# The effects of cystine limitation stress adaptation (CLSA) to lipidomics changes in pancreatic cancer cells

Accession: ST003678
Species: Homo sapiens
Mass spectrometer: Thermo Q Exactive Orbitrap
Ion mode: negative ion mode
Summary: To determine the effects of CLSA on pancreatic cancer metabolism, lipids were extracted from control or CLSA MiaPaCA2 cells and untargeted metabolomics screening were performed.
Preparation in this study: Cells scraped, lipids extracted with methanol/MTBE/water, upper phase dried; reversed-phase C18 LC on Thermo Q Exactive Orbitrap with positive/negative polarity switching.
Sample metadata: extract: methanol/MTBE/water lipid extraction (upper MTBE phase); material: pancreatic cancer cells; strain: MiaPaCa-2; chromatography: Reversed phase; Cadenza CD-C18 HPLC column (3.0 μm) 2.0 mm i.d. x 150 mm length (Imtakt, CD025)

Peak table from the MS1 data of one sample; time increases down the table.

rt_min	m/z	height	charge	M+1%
2.90	429.3126	9.1e4	-	-
2.90	141.0567	8.1e4	-	-
2.90	144.0676	8.1e4	-	-
2.90	454.1933	7.6e4	-	-
2.94	311.1690	6.5e5	1	19
2.94	286.9441	2.0e5	-	-
2.94	349.2157	1.4e5	-	-
2.94	160.9770	1.2e5	-	-
2.94	510.2197	1.0e5	-	-
2.94	171.1399	9.5e4	-	-
2.94	394.1359	9.2e4	-	-
2.94	255.1162	9.0e4	-	-
2.94	255.0264	8.8e4	-	-
2.94	279.1636	7.8e4	-	-
2.94	450.1626	7.8e4	-	-
2.94	396.1519	7.7e4	-	-
2.98	221.1552	4.9e5	1	19
2.98	291.1604	1.5e5	-	-
2.98	273.0168	1.4e5	-	-
2.98	309.1743	1.4e5	-	-
2.98	334.1147	9.3e4	-	-
2.98	301.1579	8.5e4	-	-
2.98	505.3175	8.4e4	-	-
2.98	441.1642	8.3e4	-	-
2.98	166.0518	7.6e4	-	-
2.98	267.1604	7.5e4	-	-
2.98	619.2933	7.0e4	-	-
2.98	320.0991	6.6e4	-	-
3.00	419.1813	4.3e5	1	25
3.00	351.1949	3.8e5	1	24
3.00	341.1666	3.3e5	-	-
3.00	373.1768	2.4e5	-	-
3.00	343.1633	2.2e5	-	-
3.00	293.1761	1.4e5	-	-
3.00	165.0417	9.8e4	-	-
3.00	451.2478	9.3e4	-	-
3.00	445.1719	8.8e4	-	-
3.00	653.3040	8.6e4	-	-
3.00	444.9732	8.0e4	-	-
3.00	459.1494	7.7e4	-	-
3.00	154.0155	7.3e4	-	-
3.00	333.0184	7.2e4	-	-
3.04	415.2709	6.2e5	1	29
3.04	421.2272	1.7e5	-	-
3.04	416.3024	1.0e5	-	-
3.04	513.2530	8.4e4	-	-
3.08	417.2867	3.7e5	1	31
3.08	190.9292	2.9e5	-	-
3.08	299.9195	2.4e5	-	-
3.08	415.3184	2.0e5	-	-
3.08	232.9319	1.9e5	-	-
3.08	353.2009	1.5e5	-	-
3.08	419.2445	1.4e5	-	-
3.08	585.2935	1.1e5	-	-
3.08	187.9426	9.7e4	-	-
3.08	402.0068	7.8e4	-	-
3.08	400.2612	7.7e4	-	-
3.12	363.2394	2.9e5	-	-
3.12	285.2437	1.6e5	-	-
3.12	473.2917	1.2e5	-	-
3.12	188.1017	1.1e5	-	-
3.12	276.0349	9.8e4	-	-
3.12	146.9396	9.2e4	-	-
3.12	533.2601	9.0e4	-	-
3.12	387.2032	8.7e4	-	-
3.12	212.9998	8.1e4	-	-
3.12	229.9376	7.4e4	-	-
3.12	191.0145	7.0e4	-	-
3.12	455.0142	6.2e4	-	-
3.16	249.1499	4.4e5	1	18
3.16	612.3340	4.2e5	1	29
3.16	428.2925	2.0e5	-	-
3.16	528.2732	2.0e5	-	-
3.16	385.3078	1.5e5	-	-
3.16	199.0619	1.5e5	-	-
3.16	281.2124	1.2e5	-	-
3.16	220.9686	1.1e5	-	-
3.16	419.0515	8.3e4	-	-
3.16	380.1569	7.6e4	-	-
3.16	431.2291	7.1e4	-	-
3.16	365.1822	7.0e4	-	-
3.16	357.2649	6.9e4	-	-
3.16	605.2825	6.6e4	-	-
3.16	317.2336	6.6e4	-	-
3.21	315.2181	3.7e5	1	29
3.21	277.1447	2.6e5	-	-
3.21	442.3181	1.9e5	-	-
3.21	397.2270	1.6e5	-	-
3.21	436.1826	1.4e5	-	-
3.21	611.2949	9.5e4	-	-
3.21	305.1761	7.8e4	-	-
3.21	371.0966	7.8e4	-	-
3.21	323.0909	7.7e4	-	-
3.21	190.0154	7.5e4	-	-
3.21	301.1659	6.4e4	-	-
3.26	592.2669	3.1e5	-	-
3.26	801.9888	2.9e5	-	-
3.26	215.0568	1.8e5	-	-
3.26	293.2123	1.6e5	-	-
3.26	487.1809	1.3e5	-	-
